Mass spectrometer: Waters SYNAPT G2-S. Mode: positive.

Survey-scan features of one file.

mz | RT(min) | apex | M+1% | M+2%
866.188 | 7.65 | 3.0e2 | - | -
111.093 | 7.67 | 3.4e2 | - | -
149.023 | 7.67 | 4.2e2 | - | -
532.062 | 7.67 | 2.2e2 | - | -
464.133 | 7.67 | 3.2e2 | - | -
658.637 | 7.68 | 2.7e2 | - | -
659.129 | 7.70 | 3.6e2 | - | -
180.175 | 7.71 | 2.4e2 | - | -
768.121 | 7.71 | 4.5e2 | - | -
696.434 | 7.72 | 2.3e2 | - | -
436.581 | 7.73 | 2.2e2 | - | -
170.128 | 7.74 | 2.4e2 | - | -
227.183 | 7.74 | 2.4e2 | - | -
436.577 | 7.75 | 2.4e2 | - | -
768.115 | 7.75 | 2.3e2 | - | -
82.998 | 7.78 | 3.7e2 | - | -
124.025 | 7.80 | 4.7e2 | - | -
323.083 | 7.81 | 3.2e2 | - | -
467.101 | 7.82 | 4.4e2 | - | -
256.966 | 7.82 | 3.8e2 | - | -
128.955 | 7.82 | 3.4e2 | - | -
111.092 | 7.82 | 2.9e2 | - | -
463.134 | 7.83 | 3.1e2 | - | -
428.044 | 7.83 | 2.3e2 | - | -
194.118 | 7.83 | 5.0e2 | - | -
977.175 | 7.83 | 3.1e2 | - | -
768.128 | 7.83 | 2.4e2 | - | -
489.087 | 7.83 | 2.3e2 | - | -
256.963 | 7.84 | 3.1e2 | - | -
105.034 | 7.84 | 3.3e2 | - | -
976.171 | 7.84 | 4.9e2 | - | -
183.114 | 7.84 | 3.0e2 | - | -
100.112 | 7.85 | 2.7e2 | - | -
365.152 | 7.86 | 3.0e2 | - | -
308.228 | 7.86 | 2.5e2 | - | -
83.086 | 7.86 | 2.3e2 | - | -
249.194 | 7.87 | 4.5e2 | - | -
768.122 | 7.88 | 3.5e2 | - | -
150.113 | 7.88 | 3.0e2 | - | -
269.222 | 7.88 | 4.3e2 | - | -
540.602 | 7.88 | 4.0e2 | - | -
482.641 | 7.89 | 2.5e2 | - | -
308.231 | 7.89 | 4.4e2 | - | -
252.196 | 7.89 | 4.4e2 | - | -
227.212 | 7.90 | 2.5e2 | - | -
194.117 | 7.90 | 5.4e2 | - | -
768.115 | 7.90 | 2.6e2 | - | -
266.172 | 7.90 | 2.5e2 | - | -
194.119 | 7.93 | 4.7e2 | - | -
768.118 | 7.94 | 2.3e2 | - | -
183.112 | 7.95 | 2.4e2 | - | -
150.113 | 7.95 | 2.8e2 | - | -
445.117 | 7.95 | 2.5e2 | - | -
394.306 | 7.96 | 3.0e2 | - | -
187.143 | 7.96 | 2.4e2 | - | -
171.151 | 7.96 | 2.7e2 | - | -
128.954 | 7.97 | 4.5e2 | - | -
611.305 | 7.97 | 2.5e2 | - | -
394.311 | 7.98 | 2.6e2 | - | -
140.002 | 8.01 | 5.3e2 | - | -
394.307 | 8.02 | 2.4e2 | - | -
399.216 | 8.02 | 2.3e2 | - | -
256.965 | 8.02 | 4.1e2 | - | -
236.168 | 8.02 | 4.8e2 | - | -
287.231 | 8.05 | 3.2e2 | - | -
445.119 | 8.07 | 3.3e2 | - | -
308.231 | 8.07 | 2.6e2 | - | -
269.223 | 8.10 | 4.3e2 | - | -
384.566 | 8.13 | 3.4e2 | - | -
236.166 | 8.13 | 3.5e2 | - | -
894.049 | 8.13 | 3.5e2 | - | -
367.208 | 8.13 | 3.0e2 | - | -
447.615 | 8.15 | 5.1e2 | - | -
399.216 | 8.15 | 3.1e2 | - | -
128.954 | 8.16 | 2.8e2 | - | -
912.839 | 8.17 | 2.6e2 | - | -
111.092 | 8.17 | 3.0e2 | - | -
768.122 | 8.20 | 5.1e2 | - | -
367.207 | 8.20 | 3.3e2 | - | -
768.122 | 8.27 | 4.1e2 | - | -
128.954 | 8.29 | 2.9e2 | - | -
399.216 | 8.30 | 3.5e2 | - | -
428.037 | 8.30 | 4.1e2 | - | -
768.119 | 8.34 | 3.2e2 | - | -
194.118 | 8.36 | 2.9e2 | - | -
309.214 | 8.37 | 4.3e2 | - | -
428.035 | 8.38 | 3.8e2 | - | -
124.025 | 8.38 | 4.3e2 | - | -
399.217 | 8.42 | 3.8e2 | - | -
256.964 | 8.42 | 3.2e2 | - | -
183.194 | 8.44 | 3.7e2 | - | -
140.002 | 8.45 | 4.9e2 | - | -
124.025 | 8.52 | 5.0e2 | - | -
768.123 | 8.65 | 4.1e2 | - | -
399.216 | 8.66 | 4.2e2 | - | -
431.276 | 8.69 | 5.2e2 | - | -
428.036 | 8.70 | 3.4e2 | - | -
399.218 | 8.79 | 3.4e2 | - | -
140.002 | 8.82 | 4.9e2 | - | -
926.794 | 8.85 | 4.2e2 | - | -
236.168 | 8.93 | 5.0e2 | - | -
399.217 | 9.03 | 4.7e2 | - | -
140.003 | 9.05 | 4.7e2 | - | -
768.119 | 9.07 | 4.3e2 | - | -
124.025 | 9.08 | 4.6e2 | - | -
236.167 | 9.08 | 3.4e2 | - | -
428.036 | 9.11 | 3.5e2 | - | -
768.125 | 9.12 | 4.7e2 | - | -
399.217 | 9.16 | 4.1e2 | - | -
124.025 | 9.17 | 3.7e2 | - | -
124.025 | 9.20 | 4.4e2 | - | -
609.325 | 9.31 | 4.4e2 | - | -
140.001 | 9.31 | 4.2e2 | - | -
124.024 | 9.32 | 3.3e2 | - | -
140.002 | 9.35 | 3.8e2 | - | -
194.117 | 9.43 | 4.4e2 | - | -
140.001 | 9.44 | 4.2e2 | - | -
383.222 | 9.46 | 5.4e2 | - | -
140.002 | 9.47 | 4.8e2 | - | -
476.148 | 9.54 | 3.2e2 | - | -
428.037 | 9.56 | 5.2e2 | - | -
124.025 | 9.57 | 3.6e2 | - | -
399.217 | 9.57 | 3.0e2 | - | -
1198.752 | 9.60 | 4.0e2 | - | -
128.954 | 9.60 | 3.1e2 | - | -
950.295 | 9.62 | 4.2e2 | - | -
194.117 | 9.68 | 3.7e2 | - | -
383.224 | 9.69 | 5.4e2 | - | -
124.026 | 9.69 | 3.6e2 | - | -
476.149 | 9.69 | 3.2e2 | - | -
346.279 | 9.77 | 2.8e2 | - | -
183.112 | 9.78 | 2.6e2 | - | -
187.144 | 9.78 | 3.8e2 | - | -
685.584 | 9.83 | 2.9e2 | - | -
709.572 | 9.84 | 4.2e2 | - | -
256.964 | 9.84 | 2.3e2 | - | -
307.271 | 9.85 | 4.2e2 | - | -
124.025 | 9.85 | 4.0e2 | - | -
111.092 | 9.85 | 3.7e2 | - | -
1073.288 | 9.85 | 3.1e2 | - | -
136.063 | 9.86 | 3.6e2 | - | -
128.955 | 9.86 | 2.8e2 | - | -
428.037 | 9.88 | 4.7e2 | - | -
346.278 | 9.88 | 2.4e2 | - | -
170.129 | 9.89 | 3.3e2 | - | -
517.695 | 9.90 | 3.1e2 | - | -
327.235 | 9.90 | 3.0e2 | - | -
307.272 | 9.91 | 3.0e2 | - | -
383.257 | 9.91 | 5.3e2 | - | -
475.648 | 9.91 | 2.9e2 | - | -
643.571 | 9.92 | 4.9e2 | - | -
128.953 | 9.93 | 2.9e2 | - | -
194.118 | 9.94 | 3.9e2 | - | -
140.002 | 9.95 | 5.0e2 | - | -
242.240 | 9.95 | 3.4e2 | - | -
323.266 | 9.95 | 3.4e2 | - | -
345.273 | 10.01 | 4.8e2 | - | -
136.062 | 10.01 | 2.5e2 | - | -
343.228 | 10.03 | 2.9e2 | - | -
475.649 | 10.03 | 2.3e2 | - | -
367.285 | 10.04 | 3.3e2 | - | -
171.149 | 10.04 | 3.3e2 | - | -
385.239 | 10.06 | 3.3e2 | - | -
517.695 | 10.06 | 3.0e2 | - | -
708.569 | 10.06 | 2.4e2 | - | -
329.251 | 10.07 | 4.0e2 | - | -
367.283 | 10.08 | 4.0e2 | - | -
82.998 | 10.08 | 2.6e2 | - | -
226.217 | 10.09 | 3.5e2 | - | -
128.954 | 10.09 | 2.9e2 | - | -
187.144 | 10.09 | 4.9e2 | - | -
384.253 | 10.10 | 2.9e2 | - | -
383.223 | 10.11 | 2.9e2 | - | -
327.234 | 10.12 | 2.5e2 | - | -
329.248 | 10.12 | 2.3e2 | - | -
768.131 | 10.12 | 4.2e2 | - | -
82.998 | 10.12 | 2.6e2 | - | -
111.092 | 10.16 | 4.1e2 | - | -
124.025 | 10.16 | 3.6e2 | - | -
187.145 | 10.16 | 2.8e2 | - | -
329.251 | 10.17 | 4.7e2 | - | -
343.230 | 10.17 | 2.7e2 | - | -
517.697 | 10.17 | 4.7e2 | - | -
383.224 | 10.19 | 4.2e2 | - | -
171.149 | 10.19 | 2.8e2 | - | -
471.325 | 10.19 | 2.6e2 | - | -
271.274 | 10.20 | 3.9e2 | - | -
369.255 | 10.20 | 3.7e2 | - | -
1000.304 | 10.20 | 5.3e2 | 47 | -
194.116 | 10.20 | 5.2e2 | - | -
508.636 | 10.20 | 4.7e2 | - | -
136.062 | 10.24 | 4.8e2 | - | -
345.273 | 10.24 | 4.6e2 | - | -
369.259 | 10.26 | 2.5e2 | - | -
170.129 | 10.26 | 3.1e2 | - | -
1000.294 | 10.26 | 3.0e2 | - | -
383.246 | 10.26 | 5.2e2 | - | -
367.283 | 10.26 | 4.4e2 | - | -
150.113 | 10.26 | 2.3e2 | - | -
124.087 | 10.27 | 2.6e2 | - | -
708.567 | 10.27 | 2.9e2 | - | -
307.273 | 10.27 | 2.5e2 | - | -
329.250 | 10.27 | 3.8e2 | - | -
226.217 | 10.27 | 2.6e2 | - | -
171.150 | 10.27 | 2.6e2 | - | -
707.572 | 10.28 | 2.5e2 | - | -
769.125 | 10.28 | 3.7e2 | - | -
979.337 | 10.28 | 4.4e2 | - | -
385.065 | 10.28 | 4.2e2 | - | -
242.238 | 10.28 | 3.6e2 | - | -
1022.283 | 10.28 | 3.2e2 | - | -
707.563 | 10.29 | 5.0e2 | - | -
170.130 | 10.29 | 3.2e2 | - | -
343.229 | 10.31 | 2.7e2 | - | -
1034.382 | 10.33 | 3.2e2 | - | -
490.663 | 10.33 | 3.2e2 | - | -
385.239 | 10.33 | 2.9e2 | - | -
980.325 | 10.34 | 3.3e2 | - | -
261.127 | 10.34 | 2.8e2 | - | -
292.226 | 10.35 | 2.9e2 | - | -
183.113 | 10.35 | 2.3e2 | - | -
490.668 | 10.35 | 3.8e2 | - | -
369.254 | 10.35 | 2.5e2 | - | -
383.258 | 10.36 | 4.9e2 | - | -
376.258 | 10.36 | 2.8e2 | - | -
503.175 | 10.36 | 2.7e2 | - | -
279.230 | 10.36 | 3.1e2 | - | -
329.253 | 10.36 | 4.2e2 | - | -
1034.379 | 10.36 | 2.4e2 | - | -
187.146 | 10.38 | 2.8e2 | - | -
128.955 | 10.38 | 3.1e2 | - | -
385.067 | 10.39 | 3.6e2 | - | -
279.234 | 10.39 | 3.0e2 | - | -
1005.344 | 10.39 | 3.0e2 | - | -
319.224 | 10.39 | 2.5e2 | - | -
383.226 | 10.40 | 2.9e2 | - | -
508.002 | 10.41 | 3.8e2 | - | -
301.076 | 10.42 | 2.3e2 | - | -
517.694 | 10.43 | 4.6e2 | - | -
124.088 | 10.43 | 3.3e2 | - | -
136.063 | 10.43 | 2.3e2 | - | -
111.092 | 10.46 | 5.1e2 | - | -
321.239 | 10.47 | 2.4e2 | - | -
281.247 | 10.47 | 2.4e2 | - | -
230.245 | 10.48 | 3.3e2 | - | -
490.669 | 10.48 | 3.1e2 | - | -
345.248 | 10.48 | 2.6e2 | - | -
327.239 | 10.48 | 2.3e2 | - | -
327.234 | 10.49 | 3.4e2 | - | -
490.663 | 10.49 | 2.4e2 | - | -
1004.326 | 10.49 | 3.6e2 | - | -
124.087 | 10.49 | 2.5e2 | - | -
508.008 | 10.50 | 2.9e2 | - | -
321.243 | 10.50 | 2.8e2 | - | -
256.965 | 10.50 | 2.8e2 | - | -
1000.303 | 10.50 | 2.4e2 | - | -
979.309 | 10.50 | 4.1e2 | - | -
329.251 | 10.51 | 4.0e2 | - | -
382.258 | 10.51 | 2.6e2 | - | -
383.248 | 10.51 | 2.7e2 | - | -
343.231 | 10.52 | 2.9e2 | - | -
383.222 | 10.53 | 2.7e2 | - | -
194.118 | 10.54 | 5.2e2 | - | -
490.669 | 10.54 | 2.5e2 | - | -
510.688 | 10.54 | 2.4e2 | - | -
171.149 | 10.54 | 3.7e2 | - | -
382.256 | 10.54 | 4.1e2 | - | -
281.248 | 10.54 | 2.6e2 | - | -
111.092 | 10.56 | 3.8e2 | - | -
518.194 | 10.56 | 2.6e2 | - | -
302.291 | 10.56 | 3.9e2 | - | -
490.664 | 10.56 | 3.4e2 | - | -
171.152 | 10.57 | 3.7e2 | - | -
183.195 | 10.57 | 2.6e2 | - | -
128.955 | 10.57 | 2.9e2 | - | -
979.316 | 10.57 | 4.4e2 | - | -
979.326 | 10.58 | 5.3e2 | - | -
268.263 | 10.58 | 3.6e2 | - | -
136.062 | 10.58 | 3.2e2 | - | -
508.002 | 10.58 | 2.9e2 | - | -
346.309 | 10.59 | 2.4e2 | - | -
373.307 | 10.59 | 4.1e2 | - | -
503.173 | 10.59 | 2.7e2 | - | -
1034.383 | 10.59 | 2.7e2 | - | -
540.448 | 10.60 | 3.0e2 | - | -
261.128 | 10.61 | 2.8e2 | - | -
541.271 | 10.61 | 4.2e2 | - | -
302.288 | 10.63 | 3.4e2 | - | -
157.976 | 10.63 | 2.3e2 | - | -
1031.362 | 10.63 | 3.7e2 | - | -
369.241 | 10.63 | 3.3e2 | - | -
385.238 | 10.63 | 4.9e2 | - | -
769.124 | 10.63 | 3.8e2 | - | -
187.146 | 10.63 | 2.8e2 | - | -
605.549 | 10.64 | 3.0e2 | - | -
272.258 | 10.64 | 2.7e2 | - | -
217.104 | 10.64 | 2.3e2 | - | -
1031.356 | 10.65 | 5.2e2 | - | -
516.683 | 10.65 | 3.3e2 | - | -
343.295 | 10.65 | 5.5e2 | - | -
502.673 | 10.65 | 5.2e2 | - | -
343.227 | 10.65 | 2.7e2 | - | -
382.255 | 10.66 | 2.6e2 | - | -
1004.339 | 10.66 | 4.3e2 | - | -
194.119 | 10.67 | 5.1e2 | - | -
279.232 | 10.67 | 3.9e2 | - | -
385.065 | 10.67 | 3.1e2 | 60 | -
346.310 | 10.67 | 2.9e2 | - | -
979.331 | 10.67 | 2.8e2 | - | -
395.316 | 10.73 | 2.9e2 | - | -
229.086 | 10.74 | 2.5e2 | - | -
170.128 | 10.74 | 3.6e2 | - | -
978.333 | 10.74 | 2.4e2 | - | -
150.113 | 10.74 | 2.3e2 | - | -
385.069 | 10.75 | 3.0e2 | - | -
1004.334 | 10.76 | 3.3e2 | - | -
428.041 | 10.76 | 3.2e2 | - | -
192.160 | 10.76 | 2.6e2 | - | -
335.305 | 10.76 | 2.4e2 | - | -
518.200 | 10.76 | 3.7e2 | - | -
503.679 | 10.76 | 2.7e2 | - | -
516.685 | 10.76 | 2.5e2 | - | -
329.251 | 10.77 | 4.8e2 | - | -
366.280 | 10.77 | 3.5e2 | - | -
308.208 | 10.78 | 2.6e2 | - | -
502.666 | 10.78 | 2.6e2 | - | -
111.093 | 10.79 | 5.4e2 | - | -
194.117 | 10.80 | 4.0e2 | - | -
293.212 | 10.80 | 2.3e2 | - | -
140.002 | 10.80 | 3.6e2 | - | -
385.238 | 10.80 | 2.5e2 | - | -
516.185 | 10.81 | 4.5e2 | - | -
198.185 | 10.81 | 3.2e2 | - | -
594.764 | 10.82 | 2.8e2 | - | -
281.248 | 10.82 | 2.4e2 | - | -
341.095 | 10.82 | 2.4e2 | - | -
1005.337 | 10.82 | 2.3e2 | - | -
279.231 | 10.82 | 2.6e2 | - | -
369.244 | 10.83 | 3.0e2 | - | -
351.299 | 10.83 | 2.3e2 | - | -
979.326 | 10.84 | 3.4e2 | - | -
411.290 | 10.84 | 3.3e2 | - | -
1031.360 | 10.84 | 3.2e2 | - | -
395.318 | 10.84 | 2.4e2 | - | -
343.299 | 10.85 | 4.3e2 | - | -
111.093 | 10.85 | 4.1e2 | - | -
517.697 | 10.85 | 4.4e2 | - | -
1004.343 | 10.85 | 2.8e2 | - | -
310.235 | 10.86 | 4.7e2 | - | -
523.260 | 10.86 | 3.7e2 | - | -
192.159 | 10.86 | 2.5e2 | - | -
327.233 | 10.87 | 2.6e2 | - | -
106.086 | 10.88 | 2.4e2 | - | -
279.233 | 10.88 | 4.4e2 | - | -
301.075 | 10.89 | 2.4e2 | - | -
385.063 | 10.93 | 3.8e2 | - | -
288.255 | 10.93 | 4.5e2 | - | -
490.165 | 10.93 | 3.4e2 | - | -
59.061 | 10.93 | 2.2e2 | - | -
979.319 | 10.94 | 3.0e2 | - | -
271.276 | 10.94 | 2.4e2 | - | -
346.311 | 10.94 | 4.2e2 | - | -
411.284 | 10.94 | 3.9e2 | - | -
594.763 | 10.94 | 2.7e2 | - | -
411.279 | 10.95 | 4.2e2 | - | -
229.087 | 10.95 | 2.7e2 | - | -
518.196 | 10.96 | 2.4e2 | - | -
259.254 | 10.96 | 2.3e2 | - | -
622.791 | 10.96 | 3.1e2 | - | -
383.272 | 10.97 | 2.3e2 | - | -
149.060 | 10.97 | 5.0e2 | - | -
198.185 | 10.97 | 2.5e2 | - | -
319.223 | 10.97 | 2.4e2 | - | -
517.693 | 10.98 | 3.2e2 | - | -
366.280 | 10.98 | 3.3e2 | - | -
769.122 | 10.98 | 3.3e2 | - | -
1031.346 | 10.98 | 3.3e2 | - | -
183.193 | 10.99 | 2.4e2 | - | -
261.128 | 10.99 | 3.4e2 | - | -
369.243 | 10.99 | 2.4e2 | - | -
187.145 | 11.00 | 2.9e2 | - | -
171.150 | 11.00 | 3.0e2 | - | -
504.685 | 11.00 | 3.9e2 | - | -
1028.337 | 11.00 | 2.9e2 | - | -
1008.353 | 11.01 | 3.6e2 | - | -
266.209 | 11.01 | 3.2e2 | - | -
502.675 | 11.01 | 4.1e2 | - | -
604.601 | 11.01 | 3.1e2 | - | -
124.025 | 11.01 | 3.0e2 | - | -
1034.383 | 11.01 | 2.7e2 | - | -
510.687 | 11.02 | 2.5e2 | - | -
111.092 | 11.02 | 4.2e2 | - | -
490.166 | 11.03 | 4.4e2 | - | -
411.287 | 11.03 | 3.2e2 | - | -
606.552 | 11.03 | 2.5e2 | - | -
161.062 | 11.03 | 3.6e2 | - | -
502.669 | 11.03 | 3.6e2 | - | -
330.254 | 11.03 | 2.7e2 | - | -
192.160 | 11.03 | 2.4e2 | - | -
768.136 | 11.04 | 4.5e2 | - | -
